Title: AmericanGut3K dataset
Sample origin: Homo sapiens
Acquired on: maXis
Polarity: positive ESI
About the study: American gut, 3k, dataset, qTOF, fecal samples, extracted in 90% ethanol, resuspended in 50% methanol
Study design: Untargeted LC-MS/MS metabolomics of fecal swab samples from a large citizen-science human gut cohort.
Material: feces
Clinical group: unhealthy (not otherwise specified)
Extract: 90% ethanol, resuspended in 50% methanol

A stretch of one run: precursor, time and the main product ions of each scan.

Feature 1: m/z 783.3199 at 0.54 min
TOP | 143.0697, 221.0987
HIGH | 203.0903, 383.1557
MID | 97.0245, 127.0389, 159.1516, 175.1151, 185.0797, 222.0994, 258.0257, 545.2073, 547.1689, 571.2078

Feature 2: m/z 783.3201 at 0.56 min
TOP | 143.0697, 221.0985
HIGH | 203.0891, 383.1566
MID | 97.0247, 127.0737, 145.0446, 185.0804, 186.0765, 214.1636, 222.1034, 325.1132, 384.1472, 385.1586

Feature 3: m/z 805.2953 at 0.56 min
TOP | 805.2952
HIGH | 143.0699, 221.0974, 405.1440, 643.2424
MID | 204.0834, 281.0320, 308.0114, 325.1052, 570.1370, 624.2224, 686.6519, 738.1484, 767.1385

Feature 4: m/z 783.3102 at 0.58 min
TOP | 143.0669, 221.1014
HIGH | 185.0791, 203.0910, 383.1560
MID | 85.0268, 117.0518, 145.0469, 222.1017, 323.1718, 565.1090, 569.0859, 622.0228, 623.0236

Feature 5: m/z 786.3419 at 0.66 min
TOP | 143.0693, 221.1018, 622.0242
HIGH | 120.0784, 166.0844, 203.0887, 441.1983, 623.0291
MID | 85.0257, 97.0257, 144.0720, 173.0784, 383.1562, 786.3523

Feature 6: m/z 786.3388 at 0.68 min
TOP | 143.0686, 203.0904, 221.1004, 622.0271
HIGH | 97.0251, 120.0783, 166.0828, 383.1561, 441.1985, 623.0437
MID | 145.0458, 185.0801, 279.1451, 786.3388

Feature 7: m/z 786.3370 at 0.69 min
TOP | 143.0686, 221.1000, 622.0289
HIGH | 166.0849, 203.0883, 383.1491, 441.1932
MID | 97.0252, 120.0787, 127.0366, 185.0834, 222.1046, 623.0288, 786.3284

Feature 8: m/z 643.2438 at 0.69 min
TOP | 643.2433
MID | 274.0935, 330.1102, 559.2186, 583.2276
LOW | 188.0688, 291.1112, 373.1295, 387.8503, 392.0848, 417.7501, 463.1884, 472.1253, 555.1713

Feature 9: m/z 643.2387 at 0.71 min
TOP | 643.2442
MID | 166.0887, 177.0314, 241.1109, 255.0238, 423.1470, 583.2119
LOW | 260.1990, 342.0590, 360.1695, 399.1369, 399.1712, 421.0322, 481.1761

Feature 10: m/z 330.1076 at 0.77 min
TOP | 310.1264, 330.1067
HIGH | 116.0675, 120.0789, 264.1229, 292.1201, 311.1291, 328.1376
MID | 86.0949, 132.0762, 147.1104, 148.0375, 178.0839, 321.1040

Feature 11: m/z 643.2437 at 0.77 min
TOP | 643.2445
MID | 330.1066, 423.1447
LOW | 141.0515, 166.0860, 266.1096, 268.9925, 385.1038, 411.1817, 432.9435, 463.1798, 583.2257, 601.0596, 640.7277

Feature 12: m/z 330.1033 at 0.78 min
TOP | 310.1250, 330.1069
HIGH | 116.0668, 292.1144
MID | 132.0784, 166.0836, 240.0805, 244.0997, 249.0779, 264.1208, 277.0569, 311.1277, 321.1034, 328.1402

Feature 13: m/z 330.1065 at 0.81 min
TOP | 310.1272, 330.1077
HIGH | 116.0653, 311.1280, 321.1049
MID | 112.9870, 160.0734, 187.1049, 193.0322, 196.0623, 249.0800, 292.1106, 308.0171, 312.1291

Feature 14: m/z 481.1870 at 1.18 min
TOP | 481.1918
MID | 116.0655, 156.0754, 202.0715, 234.0811, 241.1250, 259.0881, 267.1948, 281.0397, 301.1116, 351.1566, 362.1215, 464.5175, 479.2063

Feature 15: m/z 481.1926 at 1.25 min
TOP | 110.0674, 145.0300, 183.0219, 192.8246, 210.9094, 283.0789, 308.1281, 349.1888, 351.1039, 363.1388, 408.1692, 414.8371, 474.1998, 479.2134

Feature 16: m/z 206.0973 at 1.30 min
TOP | 146.0574, 188.0690
MID | 118.0620, 122.0562, 132.0813, 144.0408, 144.0767, 147.0622, 159.0908, 170.0610, 189.0786, 202.0745, 206.0947
LOW | 84.0786

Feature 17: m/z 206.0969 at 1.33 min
TOP | 188.0669
HIGH | 146.0570
MID | 118.0622, 144.0782, 159.0896, 189.0732
LOW | 116.0465, 116.9622, 132.0804, 133.0804, 171.0613, 188.0386, 188.1521, 202.9870

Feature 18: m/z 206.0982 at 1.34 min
TOP | 188.0686
HIGH | 146.0585
MID | 118.0632, 132.0798, 143.0678, 144.0775, 170.0599
LOW | 117.0634, 159.0900, 175.0976, 189.0690, 190.0789

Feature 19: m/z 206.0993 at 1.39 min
TOP | 188.0684
HIGH | 146.0574
MID | 118.0625, 132.0804, 144.0780, 159.0896, 189.0703
LOW | 115.0543, 142.0631, 143.0724, 147.0624, 170.0549

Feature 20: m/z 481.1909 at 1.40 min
TOP | 481.1934
MID | 102.0516, 206.1005, 247.0167, 248.8366, 261.0938, 300.1300, 304.0879, 305.1291, 308.1100, 354.3888, 379.9841, 404.4362, 458.4976

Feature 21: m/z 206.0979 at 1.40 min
TOP | 188.0685
HIGH | 146.0582
MID | 118.0624, 132.0788, 142.0623, 144.0776, 159.0913, 170.0569, 189.0682
LOW | 130.0643, 143.0694

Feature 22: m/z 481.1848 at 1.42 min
TOP | 481.1913
HIGH | 261.0908
MID | 132.0746, 146.0982, 148.0721, 279.1436, 283.0264, 328.3961, 350.1089, 351.9617, 380.8509, 396.9786, 408.8936, 435.4384

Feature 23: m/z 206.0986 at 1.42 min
TOP | 188.0689
HIGH | 146.0579
MID | 118.0629, 132.0776, 144.0756, 159.0896, 189.0740
LOW | 115.0521, 130.0615, 143.0682, 147.0626, 170.0538

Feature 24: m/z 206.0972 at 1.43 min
TOP | 188.0687
HIGH | 146.0582
MID | 118.0628, 132.0782, 159.0908, 189.0711
LOW | 115.0514, 144.0780, 147.0614, 170.0574, 206.1008

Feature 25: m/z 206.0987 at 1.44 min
TOP | 188.0685
HIGH | 146.0582
MID | 118.0631, 132.0786, 144.0782, 159.0911, 170.0560, 189.0711
LOW | 115.0513, 143.0718

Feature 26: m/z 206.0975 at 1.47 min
TOP | 146.0580, 188.0685
MID | 118.0636, 132.0777, 144.0789, 159.0884, 189.0677
LOW | 130.0632, 142.0648, 143.0689, 147.0623, 170.0542

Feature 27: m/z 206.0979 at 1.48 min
TOP | 146.0586, 188.0685
MID | 118.0635, 144.0782, 159.0901, 170.0585, 189.0724
LOW | 117.0567, 143.0696

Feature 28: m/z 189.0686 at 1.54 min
TOP | 118.0620, 146.0583
HIGH | 144.0812
MID | 117.0653, 142.0644, 143.0713, 143.1616, 170.0576, 171.0604
LOW | 97.0715, 145.0807, 149.0843, 160.0682, 182.9661

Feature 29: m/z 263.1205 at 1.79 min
TOP | 261.1297
LOW | 86.0931, 142.0643, 159.0871, 222.1010, 245.0863

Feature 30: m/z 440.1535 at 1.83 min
TOP | 440.1537
MID | 87.0461, 136.0540, 145.0520, 201.0376, 207.0535, 238.0722, 246.0121, 291.0551, 300.0991, 321.1071, 330.1087, 392.1683, 434.4857

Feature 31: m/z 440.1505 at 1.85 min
TOP | 440.1513
HIGH | 240.0751, 321.1018, 330.0989
MID | 121.0214, 128.1069, 135.0432, 145.0496, 152.0567, 190.0492, 230.0631, 236.0895, 249.0673, 259.0597

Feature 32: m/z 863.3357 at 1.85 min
TOP | 863.3438
MID | 128.0394, 161.0787, 232.0702, 285.0453, 383.1488, 441.1950, 463.1783, 615.1210, 628.0485, 650.1860, 667.6335, 683.2691, 783.7401

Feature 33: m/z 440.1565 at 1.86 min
TOP | 440.1519
HIGH | 330.1105
MID | 81.0333, 132.0441, 220.0610, 240.0734, 257.1174, 259.0522, 291.0985, 292.0299, 293.1311, 340.1121, 358.0626, 422.1484

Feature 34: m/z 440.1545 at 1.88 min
TOP | 440.1581
MID | 143.0699, 217.0406, 240.0730, 271.0781, 277.0493, 300.0898, 330.1060, 351.1180, 353.6547, 355.6620, 385.9540
LOW | 83.0451, 185.0776

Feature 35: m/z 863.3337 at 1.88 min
TOP | 863.3422
MID | 143.0721, 203.0885, 239.0883, 333.0468, 440.6514, 442.1932, 593.9621, 609.2391, 651.9985, 683.2816, 733.5016
LOW | 330.1130, 431.6509

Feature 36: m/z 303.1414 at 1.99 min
TOP | 303.1394
MID | 86.0934, 113.0558, 136.0783, 138.0566, 141.0651, 158.1341, 191.0589, 199.0210, 199.1824, 227.0932, 227.1754, 286.1818, 301.1109

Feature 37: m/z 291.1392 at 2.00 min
TOP | 259.1149, 291.1395
MID | 86.0937, 109.0735, 123.0581, 159.1087, 163.0852, 223.0415, 239.0412, 253.0564, 270.0762, 283.0602, 288.1480, 289.1537

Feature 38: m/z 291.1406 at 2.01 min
TOP | 291.1408
HIGH | 259.1089, 260.1211
MID | 86.0935, 129.0618, 132.1030, 157.0769, 158.1167, 159.1264, 189.0653, 216.1238, 220.0410, 231.0895, 258.1161

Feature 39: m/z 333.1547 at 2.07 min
TOP | 333.1551
MID | 130.0616, 139.0358, 154.0689, 170.0883, 185.8933, 199.1771, 227.1737, 231.0815, 243.1471, 245.0607, 289.1061, 291.1396, 296.1774

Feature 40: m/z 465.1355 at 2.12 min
TOP | 465.1338
MID | 86.0949, 109.0643, 136.0792, 139.0345, 248.1015, 267.1013, 283.1751, 305.1530, 321.1371, 404.3695, 413.1358, 444.2238, 449.1519

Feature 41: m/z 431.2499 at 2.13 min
TOP | 217.1171
HIGH | 218.1187, 349.1783
MID | 187.0606, 187.1093, 187.1451, 203.0990, 215.1406, 225.1211, 229.1164, 229.1517, 385.2857, 415.2101, 431.2494

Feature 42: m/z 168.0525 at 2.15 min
TOP | 168.0511
HIGH | 148.0540
MID | 84.9576, 100.9849, 125.9900, 126.0439, 129.0273, 139.0471, 142.9906, 143.9947
LOW | 118.9756, 124.9913, 135.0529, 155.0335

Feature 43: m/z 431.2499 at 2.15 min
TOP | 217.1176
HIGH | 187.1447, 431.2555
MID | 157.1300, 187.1096, 215.1393, 218.1196, 229.1508, 247.1300, 349.1783, 413.2312, 415.1670, 429.1283, 429.2434

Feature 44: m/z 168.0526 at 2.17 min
TOP | 168.0526
MID | 84.9581, 126.0425, 139.0499, 148.0546
LOW | 82.9785, 110.0225, 113.0349, 132.1039, 133.0277, 135.0419, 146.0412, 151.0301, 154.0575

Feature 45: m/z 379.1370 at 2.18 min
TOP | 216.0847, 335.0970, 361.1384, 379.1358
HIGH | 116.0667, 120.0763, 136.0732, 144.0806, 240.0876, 246.0997, 286.0941
MID | 129.1005, 196.0630, 377.1437

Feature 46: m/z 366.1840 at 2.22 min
TOP | 347.1685
HIGH | 348.1656, 366.1823
MID | 86.0969, 120.0779, 126.0572, 129.0741, 200.1016, 219.1472, 220.1461, 248.1539, 325.6729
LOW | 201.0849, 307.1297

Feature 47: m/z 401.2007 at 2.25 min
TOP | 153.0524, 229.1527, 401.1976
HIGH | 139.0349, 187.1423, 215.1369, 224.1003, 355.2002
MID | 154.0596, 229.1178, 230.1546, 286.1767, 383.1930, 399.2796

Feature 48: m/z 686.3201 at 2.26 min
TOP | 686.3228
HIGH | 683.3801
MID | 147.1097, 173.0907, 209.1028, 225.9576, 244.1624, 245.1662, 301.1661, 301.1841, 341.1628, 398.2335, 399.2433, 665.3058

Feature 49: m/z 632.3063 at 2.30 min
TOP | 376.1855, 632.2990
HIGH | 261.1211, 615.2672
MID | 77.0395, 136.0741, 146.0887, 217.0936, 257.1246, 337.1536, 361.1298, 446.9477, 629.2885, 630.2191

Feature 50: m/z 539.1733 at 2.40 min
TOP | 539.1736
MID | 147.0717, 200.1348, 323.1828, 419.2249, 437.2388, 439.2095, 536.2338, 537.1921
LOW | 120.0799, 187.1041, 193.1000, 316.1786, 487.7336

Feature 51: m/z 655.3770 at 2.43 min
TOP | 244.1266, 655.3779
HIGH | 86.0940, 242.1504, 245.1306
MID | 147.0717, 354.1727, 372.1825, 479.2779, 485.2719, 494.5796, 526.0498, 526.6262, 652.3779

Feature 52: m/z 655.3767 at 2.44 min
TOP | 244.1274, 655.3772
HIGH | 86.0940, 147.0751
MID | 113.0079, 143.1180, 169.0585, 171.1117, 245.1339, 315.1398, 412.2572, 470.1406, 485.2718, 653.3061

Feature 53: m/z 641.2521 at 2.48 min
TOP | 371.2257
HIGH | 133.0842, 372.2299
MID | 89.0581, 156.0099, 177.1101, 271.0293
LOW | 134.0869, 221.1343, 273.0219, 327.1954, 373.2290

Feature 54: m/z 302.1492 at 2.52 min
TOP | 159.0897, 285.1219, 302.1529
HIGH | 116.0687, 132.0790, 144.0783, 170.0599
MID | 114.0537, 130.0639, 142.0642, 147.1124, 160.0913, 286.1235, 300.1324

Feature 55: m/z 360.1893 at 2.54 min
TOP | 116.0674, 217.1314, 245.1260
HIGH | 143.1102, 229.1135, 246.1296, 247.1491, 263.1406
MID | 120.0737, 129.1047, 215.1396, 242.1881, 261.1493, 338.1453

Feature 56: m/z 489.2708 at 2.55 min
TOP | 376.1867, 489.2674
HIGH | 279.1282
MID | 183.1473, 200.1429, 211.1434, 215.1387, 217.1303, 244.1320, 245.1199, 358.1645, 377.1721, 470.2440, 486.2134

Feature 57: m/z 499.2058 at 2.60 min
TOP | 453.1989
HIGH | 454.2022, 497.2551
MID | 187.1069, 233.0695, 251.0799, 277.0968, 409.1737, 455.2035, 479.2440
LOW | 163.0243, 207.0506, 415.2542, 499.2058

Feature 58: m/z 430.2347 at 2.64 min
TOP | 415.2529
HIGH | 89.0572, 133.0836, 177.1099
MID | 103.0358, 147.0611, 221.1364, 416.2582
LOW | 87.0415, 134.0875, 175.0921, 265.1615, 283.1718, 371.2285

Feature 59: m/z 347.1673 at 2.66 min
TOP | 347.1670
MID | 120.0793, 187.1417, 215.1397, 345.1502
LOW | 114.0639, 142.1214, 199.1650, 226.0824, 227.0806, 245.1903, 319.1290, 320.1273, 342.6898

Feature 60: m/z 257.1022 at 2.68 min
TOP | 147.0352, 257.1027
MID | 89.0545, 108.0483, 138.0341, 148.0440, 158.9724, 160.0459, 160.9878, 182.0553, 183.0739, 204.0701, 205.0153, 249.0409
